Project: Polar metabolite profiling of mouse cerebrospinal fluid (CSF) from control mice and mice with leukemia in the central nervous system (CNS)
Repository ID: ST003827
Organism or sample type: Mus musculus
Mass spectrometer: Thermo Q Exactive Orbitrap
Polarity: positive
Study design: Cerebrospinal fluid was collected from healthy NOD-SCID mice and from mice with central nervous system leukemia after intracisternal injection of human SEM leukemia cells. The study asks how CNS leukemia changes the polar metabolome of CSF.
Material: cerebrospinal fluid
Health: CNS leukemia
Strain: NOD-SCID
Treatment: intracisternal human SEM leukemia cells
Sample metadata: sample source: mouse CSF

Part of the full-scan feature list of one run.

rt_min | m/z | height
9.95 | 364.123 | 1.4e6
9.95 | 652.052 | 1.4e6
9.95 | 544.011 | 1.3e6
9.95 | 312.091 | 1.2e6
9.95 | 262.050 | 7.9e5
9.95 | 218.113 | 5.0e5
9.95 | 317.047 | 4.4e5
9.95 | 184.065 | 2.9e5
9.95 | 428.139 | 2.8e5
9.95 | 484.165 | 2.7e5
9.95 | 146.092 | 2.6e5
9.98 | 301.102 | 5.6e5
9.98 | 140.126 | 4.1e5
9.98 | 407.030 | 3.4e5
9.98 | 374.118 | 2.7e5
9.98 | 346.076 | 2.6e5
9.98 | 215.016 | 2.5e5
9.98 | 270.060 | 2.4e5
9.98 | 375.103 | 2.1e5
9.98 | 286.055 | 2.1e5
10.01 | 245.065 | 3.7e5
10.01 | 468.133 | 1.9e5
10.03 | 139.055 | 1.7e6
10.03 | 459.074 | 8.7e5
10.03 | 134.045 | 3.3e5
10.03 | 219.133 | 2.9e5
10.03 | 193.061 | 2.6e5
10.03 | 92.046 | 2.1e5
10.06 | 299.036 | 2.1e6
10.06 | 221.076 | 2.1e6
10.06 | 454.118 | 1.2e6
10.06 | 437.091 | 1.2e6
10.06 | 321.053 | 1.0e6
10.06 | 173.021 | 9.8e5
10.06 | 530.054 | 4.5e5
10.06 | 234.076 | 4.1e5
10.06 | 330.064 | 3.4e5
10.06 | 370.075 | 2.2e5
10.06 | 100.039 | 2.0e5
10.06 | 315.118 | 1.8e5
10.09 | 247.044 | 1.3e6
10.09 | 279.118 | 1.1e6
10.09 | 602.155 | 1.1e6
10.09 | 176.055 | 9.9e5
10.09 | 366.083 | 9.0e5
10.09 | 271.092 | 7.2e5
10.09 | 201.039 | 4.8e5
10.09 | 315.081 | 3.7e5
10.09 | 98.984 | 3.5e5
10.09 | 315.010 | 3.4e5
10.09 | 276.090 | 3.3e5
10.09 | 426.123 | 2.6e5
10.09 | 286.102 | 2.2e5
10.11 | 321.044 | 1.2e6
10.11 | 482.149 | 6.0e5
10.11 | 442.118 | 5.7e5
10.11 | 333.139 | 3.9e5
10.11 | 171.028 | 3.0e5
10.11 | 273.119 | 2.5e5
10.11 | 240.050 | 1.8e5
10.14 | 330.128 | 3.1e5
10.14 | 234.108 | 2.4e5
10.19 | 143.154 | 2.3e6
10.19 | 166.078 | 2.0e6
10.19 | 166.080 | 9.3e5
10.19 | 270.044 | 9.2e5
10.19 | 389.070 | 9.2e5
10.19 | 277.150 | 8.6e5
10.19 | 166.128 | 8.0e5
10.19 | 166.061 | 7.2e5
10.19 | 192.067 | 6.7e5
10.19 | 172.108 | 5.8e5
10.19 | 287.158 | 4.9e5
10.19 | 339.119 | 4.5e5
10.19 | 198.123 | 3.8e5
10.19 | 183.029 | 3.1e5
10.19 | 212.103 | 2.9e5
10.19 | 134.081 | 2.2e5
10.22 | 167.068 | 1.3e6
10.22 | 72.044 | 4.3e5
10.25 | 166.077 | 1.5e6
10.25 | 359.060 | 1.1e6
10.25 | 377.106 | 8.0e5
10.25 | 166.059 | 3.7e5
10.25 | 166.085 | 3.2e5
10.25 | 207.097 | 3.1e5
10.25 | 298.101 | 2.7e5
10.25 | 285.107 | 2.2e5
10.25 | 103.039 | 2.1e5
10.27 | 166.065 | 1.6e6
10.27 | 248.123 | 9.5e5
10.27 | 292.113 | 7.2e5
10.27 | 423.078 | 5.7e5
10.27 | 216.014 | 5.5e5
10.27 | 263.076 | 4.4e5
10.27 | 275.134 | 2.9e5
10.27 | 290.019 | 2.9e5
10.30 | 279.154 | 5.8e5
10.30 | 234.024 | 5.1e5
10.30 | 307.065 | 4.2e5
10.30 | 213.040 | 3.2e5
10.33 | 166.013 | 7.2e5
10.33 | 175.082 | 6.3e5
10.33 | 384.092 | 4.9e5
10.33 | 308.133 | 3.6e5
10.33 | 185.111 | 3.1e5
10.35 | 342.138 | 2.4e6
10.35 | 309.128 | 2.4e6
10.35 | 203.102 | 2.2e6
10.35 | 305.097 | 1.7e6
10.35 | 215.066 | 8.8e5
10.35 | 189.087 | 8.5e5
10.35 | 242.065 | 8.4e5
10.35 | 305.145 | 7.0e5
10.35 | 74.098 | 3.9e5
10.35 | 324.128 | 3.5e5
10.35 | 302.097 | 3.4e5
10.35 | 335.096 | 2.8e5
10.38 | 176.066 | 1.3e6
10.38 | 356.129 | 1.0e6
10.38 | 352.123 | 1.0e6
10.38 | 221.113 | 9.1e5
10.38 | 288.071 | 8.1e5
10.38 | 278.122 | 7.0e5
10.38 | 299.086 | 6.1e5
10.38 | 341.097 | 4.2e5
10.38 | 404.117 | 3.5e5
10.38 | 379.133 | 3.1e5
10.38 | 462.123 | 2.8e5
10.38 | 237.107 | 2.8e5
10.38 | 167.045 | 2.6e5
10.40 | 236.123 | 2.0e6
10.40 | 320.108 | 1.4e6
10.40 | 326.107 | 1.2e6
10.40 | 303.081 | 9.9e5
10.40 | 239.066 | 8.6e5
10.40 | 374.107 | 8.4e5
10.40 | 233.065 | 6.5e5
10.40 | 450.123 | 6.3e5
10.40 | 215.055 | 5.9e5
10.40 | 262.102 | 5.9e5
10.40 | 332.155 | 5.5e5
10.40 | 434.128 | 5.5e5
10.40 | 196.081 | 3.7e5
10.40 | 211.071 | 3.1e5
10.40 | 306.117 | 2.9e5
10.40 | 171.040 | 2.8e5
10.40 | 429.059 | 2.8e5
10.40 | 395.128 | 2.7e5
10.40 | 374.118 | 2.7e5
10.40 | 402.114 | 2.7e5
10.40 | 197.055 | 2.6e5
10.40 | 312.071 | 2.3e5
10.43 | 216.050 | 1.0e6
10.43 | 380.118 | 1.0e6
10.43 | 335.107 | 7.9e5
10.43 | 410.128 | 7.5e5
10.43 | 148.097 | 4.7e5
10.43 | 305.049 | 4.0e5
10.43 | 349.123 | 3.3e5
10.43 | 391.134 | 2.1e5
10.46 | 208.081 | 7.3e5
10.48 | 206.066 | 1.9e6
10.48 | 296.097 | 1.7e6
10.48 | 309.128 | 1.4e6
10.48 | 174.039 | 1.3e6
10.48 | 195.076 | 1.2e6
10.48 | 177.066 | 1.1e6
10.48 | 422.128 | 6.9e5
10.48 | 400.086 | 6.1e5
10.48 | 156.029 | 5.4e5
10.48 | 428.083 | 5.3e5
10.48 | 173.044 | 5.3e5
10.48 | 235.056 | 5.1e5
10.48 | 365.068 | 5.1e5
10.48 | 446.091 | 4.5e5
10.48 | 366.065 | 4.1e5
10.48 | 358.076 | 3.7e5
10.48 | 295.113 | 3.5e5
10.48 | 444.077 | 3.5e5
10.48 | 102.074 | 3.5e5
10.48 | 170.081 | 3.4e5
10.48 | 342.102 | 2.7e5
10.48 | 286.091 | 2.7e5
10.48 | 209.077 | 2.5e5
10.51 | 337.087 | 2.3e6
10.51 | 276.071 | 2.2e6
10.51 | 261.071 | 1.9e6
10.51 | 290.086 | 1.7e6
10.51 | 348.091 | 1.7e6
10.51 | 260.196 | 1.4e6
10.51 | 146.045 | 1.4e6
10.51 | 312.128 | 1.3e6
10.51 | 366.102 | 1.3e6
10.51 | 354.102 | 1.1e6
10.51 | 226.055 | 1.1e6
10.51 | 258.060 | 9.6e5
10.51 | 217.081 | 9.5e5
10.51 | 392.118 | 9.2e5
10.51 | 289.052 | 9.0e5
10.51 | 396.113 | 8.4e5
10.51 | 233.026 | 8.3e5
10.51 | 173.055 | 7.6e5
10.51 | 188.055 | 7.1e5
10.51 | 436.107 | 6.3e5
10.51 | 360.112 | 6.2e5
10.51 | 113.023 | 6.1e5
10.51 | 285.071 | 5.5e5
10.51 | 340.063 | 5.2e5
10.51 | 300.082 | 4.8e5
10.51 | 249.059 | 4.4e5
10.51 | 372.092 | 4.3e5
10.51 | 347.107 | 3.9e5
10.51 | 323.107 | 3.6e5
10.51 | 411.052 | 3.6e5
10.51 | 447.072 | 3.5e5
10.51 | 254.065 | 3.2e5
10.51 | 258.079 | 3.1e5
10.51 | 241.081 | 3.0e5
10.51 | 284.076 | 2.9e5
10.51 | 294.117 | 2.6e5
10.51 | 152.070 | 2.5e5
10.51 | 405.100 | 2.4e5
10.51 | 110.060 | 2.3e5
10.54 | 235.092 | 1.7e6
10.54 | 164.055 | 1.7e6
10.54 | 196.060 | 5.8e5
10.54 | 273.071 | 5.2e5
10.54 | 405.113 | 3.9e5
10.54 | 448.106 | 3.8e5
10.54 | 375.102 | 3.6e5
10.54 | 224.055 | 3.3e5
10.54 | 269.076 | 3.3e5
10.54 | 389.118 | 3.1e5
10.54 | 193.060 | 3.0e5
10.54 | 345.092 | 2.7e5
10.54 | 313.051 | 2.6e5
10.54 | 150.076 | 2.6e5
10.56 | 277.139 | 1.5e6
10.56 | 130.086 | 7.3e5
10.56 | 251.040 | 5.0e5
10.56 | 439.019 | 4.9e5
10.56 | 346.076 | 4.3e5
10.56 | 243.026 | 3.8e5
10.56 | 342.081 | 3.8e5
10.56 | 351.102 | 3.2e5
10.56 | 444.134 | 2.6e5
10.56 | 470.150 | 2.3e5
10.56 | 312.071 | 2.3e5
10.59 | 291.081 | 2.1e6
10.59 | 371.060 | 1.2e6
10.59 | 398.128 | 6.2e5
10.59 | 300.070 | 4.9e5
10.59 | 230.075 | 4.1e5
10.59 | 367.133 | 4.1e5
10.59 | 237.079 | 3.3e5
10.59 | 357.080 | 3.2e5
10.59 | 180.065 | 3.2e5
10.59 | 361.075 | 2.7e5
10.59 | 125.107 | 2.5e5
10.59 | 490.118 | 2.4e5
10.62 | 304.102 | 1.6e6
10.62 | 265.102 | 1.1e6
10.62 | 206.113 | 9.1e5
10.62 | 168.029 | 8.3e5
10.62 | 197.092 | 8.0e5
10.62 | 393.113 | 7.1e5
10.62 | 338.118 | 6.3e5
10.62 | 480.134 | 4.7e5
10.62 | 333.092 | 4.0e5
10.62 | 230.053 | 3.9e5
10.62 | 189.066 | 3.5e5
10.62 | 468.134 | 3.2e5
10.62 | 178.050 | 2.5e5
10.62 | 120.044 | 2.4e5
10.64 | 212.055 | 2.0e6
10.64 | 201.050 | 1.7e6
10.64 | 276.155 | 7.9e5
10.64 | 182.044 | 6.3e5
10.64 | 424.144 | 4.3e5
10.64 | 194.045 | 4.1e5
10.64 | 183.040 | 3.4e5
10.64 | 247.128 | 3.2e5
10.64 | 210.076 | 3.1e5
10.64 | 279.118 | 2.9e5
10.64 | 176.082 | 2.6e5
10.67 | 144.102 | 3.1e5
10.67 | 219.133 | 2.8e5
10.67 | 164.008 | 2.8e5
10.70 | 379.086 | 3.2e5
10.70 | 152.070 | 2.0e5
10.72 | 403.097 | 1.7e5
10.75 | 128.034 | 2.0e6
10.75 | 272.076 | 1.7e6
10.75 | 244.045 | 1.1e6
10.75 | 263.123 | 6.3e5
10.75 | 208.045 | 5.9e5
10.75 | 426.123 | 5.7e5
10.75 | 207.061 | 4.7e5
10.75 | 367.076 | 4.2e5
10.75 | 466.117 | 3.7e5
10.75 | 250.055 | 3.6e5
10.75 | 353.107 | 3.5e5
10.75 | 198.039 | 3.5e5
10.75 | 414.102 | 3.2e5
10.75 | 428.274 | 2.6e5
10.78 | 391.086 | 1.5e6
10.78 | 328.086 | 1.3e6
10.78 | 306.081 | 1.3e6
10.78 | 387.091 | 8.2e5
10.78 | 356.118 | 8.1e5
10.78 | 454.154 | 7.7e5
10.78 | 365.118 | 7.3e5
10.78 | 205.154 | 6.9e5
10.78 | 316.065 | 6.6e5
10.78 | 335.096 | 5.8e5
10.78 | 337.123 | 4.6e5
10.78 | 270.060 | 3.8e5
10.78 | 431.079 | 3.6e5
10.78 | 333.042 | 3.4e5
10.78 | 387.103 | 3.0e5
10.78 | 496.129 | 3.0e5
10.78 | 243.097 | 2.8e5
10.78 | 226.071 | 2.7e5
10.78 | 425.092 | 2.7e5
10.78 | 343.065 | 2.7e5
10.78 | 237.107 | 2.1e5
10.78 | 331.113 | 1.9e5
10.80 | 335.072 | 5.9e5
10.80 | 414.123 | 3.1e5
10.80 | 333.081 | 2.4e5
10.83 | 266.149 | 3.6e5
10.83 | 359.059 | 2.0e5
10.83 | 368.081 | 2.0e5
10.86 | 347.071 | 2.4e6
10.88 | 319.076 | 8.1e5
10.88 | 253.102 | 3.1e5
10.88 | 369.054 | 2.7e5
10.88 | 392.129 | 2.6e5
10.88 | 256.092 | 1.9e5
10.91 | 199.107 | 2.3e6
10.91 | 100.087 | 1.5e6
10.91 | 264.107 | 5.5e5
10.91 | 216.086 | 5.2e5
10.91 | 440.139 | 5.2e5
10.91 | 353.118 | 3.4e5
10.94 | 432.112 | 7.0e5
10.94 | 383.128 | 4.1e5
10.94 | 268.044 | 2.3e5
10.94 | 388.058 | 2.2e5
10.94 | 212.103 | 2.1e5
10.96 | 385.085 | 8.7e5
10.96 | 408.160 | 8.2e5
10.96 | 161.055 | 7.8e5
10.96 | 294.117 | 7.3e5
10.96 | 349.123 | 5.9e5
10.96 | 240.050 | 3.4e5
10.96 | 360.053 | 3.4e5
10.96 | 266.065 | 2.9e5
10.96 | 251.095 | 2.8e5
10.96 | 303.118 | 2.2e5
10.99 | 489.084 | 3.2e5
11.01 | 348.055 | 1.1e6
11.01 | 254.065 | 2.2e5
11.04 | 260.076 | 2.1e6
11.04 | 338.071 | 1.9e6
11.04 | 304.065 | 1.4e6
11.04 | 387.054 | 1.2e6
11.04 | 249.060 | 9.2e5
11.04 | 334.076 | 7.6e5
11.04 | 484.129 | 6.5e5
11.04 | 298.055 | 5.8e5
11.04 | 394.097 | 5.4e5
11.04 | 412.108 | 4.8e5
11.04 | 301.066 | 3.8e5
11.04 | 381.112 | 3.4e5
11.04 | 338.091 | 3.2e5
11.04 | 288.082 | 3.1e5
11.04 | 309.092 | 2.7e5
11.04 | 238.055 | 2.6e5
11.04 | 446.091 | 2.5e5
11.04 | 243.060 | 2.4e5
11.04 | 460.107 | 2.4e5
11.04 | 203.055 | 2.3e5
11.04 | 183.028 | 1.8e5
11.07 | 282.081 | 2.0e6
11.07 | 277.055 | 1.8e6
11.07 | 324.091 | 1.6e6
11.07 | 310.076 | 1.3e6
11.07 | 234.060 | 1.2e6
11.07 | 312.091 | 1.1e6
11.07 | 274.055 | 9.7e5
11.07 | 420.112 | 9.4e5
11.07 | 228.050 | 9.0e5
11.07 | 406.097 | 7.7e5
11.07 | 292.065 | 7.4e5
11.07 | 231.049 | 7.2e5
11.07 | 307.076 | 7.0e5
11.07 | 219.049 | 7.0e5
11.07 | 320.060 | 6.9e5
